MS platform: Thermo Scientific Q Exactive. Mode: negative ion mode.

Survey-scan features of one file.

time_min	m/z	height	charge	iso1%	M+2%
9.64	96.970	1.8e7	-	-	-
9.64	78.959	6.3e6	-	-	-
9.64	178.973	5.7e5	-	-	-
9.64	125.900	4.5e5	-	-	-
9.67	579.027	2.0e6	1	18	5
9.67	585.047	4.5e5	1	10	5
9.68	402.995	4.9e5	1	9	-
9.68	289.010	4.4e5	1	7	-
9.76	174.947	4.9e5	-	-	-
9.83	505.988	1.8e6	1	10	3
9.83	426.022	3.3e5	1	11	-
10.16	280.035	3.6e5	-	-	-
10.18	242.080	4.6e6	1	8	-
10.20	168.043	3.2e6	-	-	-
10.29	131.083	8.8e5	1	6	-
10.35	173.104	5.7e5	1	7	-
10.59	611.145	1.1e6	1	20	7
10.60	305.069	5.8e5	2	21	-
11.30	145.098	2.9e6	1	7	1
12.65	201.025	5.5e5	1	7	2
12.89	147.030	6.1e5	1	6	-
12.94	88.988	4.1e5	-	-	-
12.97	96.960	6.3e5	-	-	-
13.03	195.906	3.6e5	1	8	-
13.04	194.906	2.1e6	-	-	-
13.04	116.929	1.2e6	-	-	-
13.05	191.020	2.0e6	1	8	8
15.38	119.035	8.4e6	1	4	-
15.38	75.008	6.2e6	1	2	-
15.38	83.025	5.5e6	1	3	-
15.38	89.024	5.2e6	1	3	-
15.38	103.040	9.7e5	1	4	-
15.38	98.025	9.5e5	-	-	-
15.38	129.056	8.5e5	1	6	-
15.38	87.009	7.8e5	-	-	-
15.38	117.019	6.3e5	1	3	-
15.38	116.035	6.1e5	-	-	-
15.38	111.020	5.1e5	-	-	-
15.38	117.056	4.6e5	-	-	-
15.38	130.051	4.2e5	-	-	-
